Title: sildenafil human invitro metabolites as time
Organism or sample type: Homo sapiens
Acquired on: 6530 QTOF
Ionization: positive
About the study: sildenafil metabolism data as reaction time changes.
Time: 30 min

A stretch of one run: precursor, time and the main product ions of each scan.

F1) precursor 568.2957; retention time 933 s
101.0515 9
115.0833 46
124.9983 11
129.0984 9
142.9393 61
160.0770 33
179.1306 55
179.1911 8
278.9820 12
342.0943 37
359.8197 100
359.9201 10
361.9575 8
374.7577 14
379.1720 8
391.9037 9
456.5156 9
485.9611 18
486.0148 8
510.1393 44
510.2491 11
519.9138 9

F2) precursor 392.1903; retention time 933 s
100.0447 15
112.8959 8
117.0528 33
117.0883 6
118.9206 100
124.0845 8
124.8932 11
136.0524 12
137.8686 6
162.1096 17
165.0565 22
198.8779 8
204.0544 26
218.8618 28
220.9216 9
232.8629 18
246.8985 11
253.9671 23
260.9382 21
270.8873 15
292.8535 13
302.8352 35

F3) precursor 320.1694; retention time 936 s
100.0443 100
101.0476 43
118.9402 41
119.0489 29
125.0702 14
128.0616 40
134.8889 15
134.9687 6
151.0856 13
152.9041 13
158.0015 6
160.9073 6
198.7824 10
202.9118 30
203.1920 7
207.0486 5
210.1193 7
220.9152 40
230.8760 29
231.9870 7
264.0609 10
281.1887 9

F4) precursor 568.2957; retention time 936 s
100.0466 100
100.1058 11
101.0510 16
104.1048 39
116.0708 32
116.1427 5
121.0874 17
125.0567 28
139.9181 4
143.0592 12
184.0757 18
250.1043 25
264.0058 19
271.1057 15
321.7854 4
344.9749 22
363.8441 6
380.0001 7
406.0083 44
484.0861 10
509.1893 5
523.6247 28

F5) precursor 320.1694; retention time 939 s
100.0467 100
118.9107 20
122.9540 30
127.0486 11
132.9280 7
159.9752 22
160.0742 4
164.8186 20
182.0912 4
190.8463 8
202.9042 55
206.2392 5
213.8510 5
214.8302 44
214.8742 7
235.1134 11
240.2237 4
246.1241 5
254.1181 4
254.9786 4
282.2032 5
286.8869 4

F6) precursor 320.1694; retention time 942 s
100.0449 100
100.9224 38
107.0724 13
122.9198 9
127.8630 26
130.9561 15
132.9130 19
140.9097 22
140.9568 42
142.9014 17
144.9191 18
152.8994 13
154.0853 13
161.9165 31
165.0429 37
193.0267 8
198.8873 63
202.9055 83
202.9904 6
220.9277 13
241.0498 10
244.8535 11

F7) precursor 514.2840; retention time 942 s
100.0480 100
101.0535 54
117.0528 80
149.9754 4
151.8743 4
175.0896 23
193.0589 29
241.1509 65
241.2627 3
242.8569 3
259.0605 16
266.9145 8
273.1725 11
279.0404 8
303.8088 4
304.9959 6
329.3149 3
333.7343 4
355.1377 4
434.3473 5
472.3430 3

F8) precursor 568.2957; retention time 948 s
100.0461 86
100.1286 15
124.0449 49
125.0539 27
126.0809 10
148.9330 11
171.0643 61
238.0737 10
283.0684 15
295.1881 21
316.8448 26
322.8201 35
330.8750 11
357.7881 56
372.8363 100
401.9762 10
424.8230 30
463.7112 73
463.7853 19
464.8098 36
511.2036 83
551.2834 11

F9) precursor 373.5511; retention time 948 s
107.0841 3
108.0431 24
109.0450 7
109.0751 2
124.0590 2
125.0750 9
126.0761 4
135.8909 3
136.0616 100
136.1390 3
137.0658 11
146.0541 4
147.0725 6
150.0458 2
155.0539 12
155.0788 10
161.0871 3
163.0440 4
185.0918 3
195.1174 5
233.0836 7
280.8980 5

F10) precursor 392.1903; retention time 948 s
100.0446 25
100.0860 7
109.1045 12
136.0611 100
136.9299 18
137.9243 7
140.9203 34
146.9109 15
150.0596 9
170.1278 30
172.8491 23
174.8678 30
198.8924 16
206.8945 16
211.0451 8
215.8640 12
218.9192 30
240.8497 13
245.8338 21
264.9169 11
322.8326 27
335.0349 7

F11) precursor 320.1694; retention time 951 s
100.0477 100
101.1175 5
109.1049 8
130.9803 23
144.0547 14
164.8320 44
178.2044 7
182.9165 18
184.9029 43
188.8998 7
189.7814 5
191.1148 10
202.9036 36
203.1902 8
208.0845 7
209.8164 5
220.9147 20
247.8044 14
256.8292 13
262.8878 27
302.2566 5
313.3442 5

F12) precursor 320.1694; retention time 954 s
100.0453 91
101.0144 17
103.9506 13
104.0065 16
114.8714 18
114.9010 11
120.9511 33
122.9499 26
125.0607 49
126.0641 14
140.9333 23
144.9200 19
152.9052 100
182.9078 27
184.8837 45
192.0330 71
199.8710 47
202.9065 58
231.8545 75
231.9021 21
244.8763 13
311.8922 13
